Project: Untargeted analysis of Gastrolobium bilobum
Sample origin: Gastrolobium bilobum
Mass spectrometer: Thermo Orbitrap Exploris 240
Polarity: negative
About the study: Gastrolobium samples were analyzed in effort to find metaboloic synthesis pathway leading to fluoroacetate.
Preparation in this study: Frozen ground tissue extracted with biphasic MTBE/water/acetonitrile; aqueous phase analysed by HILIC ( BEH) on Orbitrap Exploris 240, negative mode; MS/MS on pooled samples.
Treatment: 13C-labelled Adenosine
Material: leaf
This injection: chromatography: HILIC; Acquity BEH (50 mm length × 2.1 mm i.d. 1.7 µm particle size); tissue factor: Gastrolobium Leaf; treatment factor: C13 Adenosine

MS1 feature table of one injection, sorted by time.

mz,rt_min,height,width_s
325.1140,1.19,1.3e5,3
316.7391,1.19,6.3e4,10
347.0983,1.19,7.8e4,2
343.1075,1.19,5.3e4,4
147.0663,1.19,1.1e5,4
328.0788,1.20,3.1e5,1
155.8742,1.20,2.1e5,12
308.0739,1.20,1.7e5,2
342.1043,1.20,3.1e5,2
299.9191,1.20,5.2e4,10
195.9060,1.20,8.1e4,3
212.8847,1.21,2.5e5,6
190.0391,1.21,9.6e4,2
186.8976,1.21,2.1e5,6
124.9839,1.21,1.3e5,1
162.9399,1.21,8.0e4,3
209.9189,1.21,5.5e4,6
425.1948,1.21,4.5e4,2
240.9022,1.21,1.6e5,4
239.9035,1.21,1.2e5,5
163.9288,1.21,6.1e4,5
194.9060,1.21,5.2e4,6
390.8702,1.21,4.8e4,4
207.9187,1.21,3.1e5,9
84.0091,1.21,2.5e5,2
192.9109,1.21,6.6e4,2
197.9632,1.21,5.3e4,5
210.8673,1.21,5.2e4,7
183.0371,1.21,4.9e4,3
452.2138,1.22,3.3e5,2
258.0256,1.22,2.5e5,2
245.8949,1.22,2.3e5,4
435.2235,1.22,1.9e5,2
201.0265,1.22,9.1e4,2
353.8490,1.22,6.6e4,5
213.9167,1.22,5.3e4,3
191.8551,1.22,4.7e5,10
213.8834,1.22,1.3e5,5
102.9488,1.22,1.2e5,11
186.8640,1.22,5.7e4,7
268.0052,1.22,5.4e4,2
444.1724,1.22,4.9e4,3
189.9315,1.22,1.5e5,9
168.8871,1.22,1.4e5,5
263.9197,1.22,6.2e4,1
224.9088,1.22,2.9e5,6
124.9840,1.22,1.2e5,3
264.0222,1.22,6.6e4,1
265.8773,1.22,6.1e4,6
384.8460,1.22,4.9e4,2
485.1305,1.22,4.5e4,1
66.0098,1.23,9.1e4,1
361.1141,1.23,8.9e4,3
236.9006,1.23,7.1e4,2
191.9321,1.23,6.7e4,4
342.1407,1.23,5.0e4,2
159.8787,1.23,7.8e4,2
188.8947,1.23,7.1e4,7
175.9812,1.23,5.7e4,4
122.0247,1.23,4.5e4,2
68.9958,1.24,6.4e4,1
478.1566,1.24,1.7e5,2
143.8652,1.24,1.3e5,9
378.1042,1.24,1.2e5,3
461.1665,1.24,1.1e5,2
226.9092,1.24,9.5e4,5
325.1505,1.24,5.6e4,2
145.9417,1.24,6.3e4,2
506.1877,1.24,1.2e5,2
311.1349,1.24,6.1e4,3
482.7891,1.24,4.9e4,5
164.0578,1.24,4.9e4,2
141.8680,1.25,2.0e5,9
146.9234,1.25,9.3e4,12
68.9957,1.25,7.9e4,1
161.8846,1.25,5.0e4,10
91.0116,1.25,5.6e4,4
489.1976,1.25,4.6e4,1
185.8657,1.25,2.8e5,9
192.9286,1.25,1.5e5,9
188.8615,1.25,1.4e5,8
165.0225,1.25,8.5e4,5
159.8868,1.25,7.4e4,8
307.8560,1.25,6.7e4,4
408.8231,1.25,5.0e4,6
170.8842,1.25,4.5e4,6
197.8898,1.25,3.9e5,5
189.0768,1.25,3.4e5,3
90.9998,1.25,3.1e5,2
281.0515,1.25,9.0e4,3
171.9469,1.25,7.7e4,3
199.8501,1.25,5.2e4,2
328.1251,1.25,5.2e4,2
91.0241,1.25,5.1e4,4
121.0393,1.25,4.8e4,1
98.9068,1.26,5.1e4,8
188.9492,1.26,6.5e4,4
159.8694,1.26,4.7e4,7
199.8868,1.26,1.4e5,5
157.8720,1.26,1.2e5,7
258.9159,1.26,1.5e5,9
68.9958,1.26,7.8e4,2
321.9038,1.26,5.4e4,2
325.8620,1.26,5.2e4,5
289.0017,1.26,5.1e4,2
386.8413,1.27,2.5e5,5
172.8679,1.27,1.4e5,3
250.0429,1.27,9.3e4,2
197.8522,1.27,7.7e4,8
376.8124,1.27,7.2e4,4
195.8552,1.27,6.5e4,8
271.9213,1.27,6.2e4,6
427.1613,1.27,5.3e4,3
194.9886,1.27,5.1e4,8
274.8900,1.27,5.0e4,6
148.9188,1.27,4.5e4,6
369.1403,1.27,2.4e5,3
146.0346,1.27,5.4e4,12
179.0384,1.27,4.8e4,2
347.0734,1.27,4.8e4,4
245.9842,1.27,2.0e5,12
285.9086,1.27,8.6e4,6
161.0821,1.27,6.7e4,3
364.8732,1.27,6.7e4,4
144.9433,1.27,5.7e4,13
194.9243,1.28,8.0e4,7
126.8810,1.28,5.9e4,3
361.1086,1.28,5.8e4,1
388.8415,1.28,5.5e4,6
225.8974,1.28,5.1e4,5
170.8708,1.28,2.0e5,4
359.1113,1.28,1.2e5,3
437.1269,1.28,1.2e5,2
275.8798,1.28,5.5e4,5
336.0936,1.28,5.7e4,1
370.1438,1.28,5.4e4,2
390.8703,1.28,4.9e4,1
486.7658,1.28,4.6e4,1
227.0601,1.29,6.6e4,4
441.1615,1.29,6.4e4,1
89.0244,1.29,5.3e5,6
93.0079,1.29,4.4e5,9
410.0515,1.29,1.4e5,2
427.1815,1.29,5.2e4,2
465.1440,1.29,4.8e4,2
360.0548,1.29,4.7e5,2
226.8011,1.29,7.7e4,2
447.1510,1.29,1.2e5,2
519.1713,1.29,5.0e4,1
310.0499,1.30,1.6e5,2
444.1723,1.30,8.7e4,2
350.0730,1.30,2.5e5,1
450.1981,1.30,8.8e4,2
188.8877,1.30,5.0e4,9
61.9894,1.30,4.9e4,1
362.8748,1.30,1.6e5,3
284.9316,1.30,9.2e4,2
433.2079,1.30,7.5e4,4
430.8617,1.30,4.8e4,2
216.9441,1.30,5.3e5,3
119.0260,1.30,2.6e5,2
288.9653,1.30,1.4e5,2
478.1566,1.30,1.2e5,1
257.0279,1.30,1.1e5,2
224.8035,1.30,8.4e4,5
310.9473,1.30,5.4e4,1
242.8921,1.31,1.9e5,2
233.9358,1.31,1.8e5,3
93.0206,1.31,1.5e5,2
297.0464,1.31,1.4e5,2
257.9474,1.31,1.4e5,2
201.9969,1.31,1.3e5,3
244.8891,1.31,1.2e5,2
199.9418,1.31,8.2e4,2
138.8602,1.31,8.0e4,6
461.1663,1.31,7.8e4,2
228.8764,1.31,6.7e4,2
388.8902,1.31,6.2e4,1
271.9079,1.31,5.7e4,2
311.9240,1.31,5.6e4,3
366.8571,1.31,1.1e5,9
277.8609,1.31,9.3e4,2
214.9177,1.31,9.0e4,2
172.9543,1.31,5.7e4,3
206.9153,1.31,4.5e5,2
301.0153,1.31,2.5e5,2
73.0295,1.31,1.7e5,2
185.0067,1.31,8.2e4,3
296.9304,1.31,7.2e4,2
235.9187,1.31,6.5e4,2
194.8967,1.31,5.3e4,3
243.9317,1.31,5.2e4,2
265.8863,1.31,5.0e4,1
281.0091,1.31,4.8e4,1
136.8631,1.31,4.5e5,8
297.8691,1.31,1.8e5,1
269.9110,1.31,1.6e5,2
241.8842,1.31,1.4e5,1
192.8996,1.31,1.3e5,2
197.8080,1.31,1.1e5,1
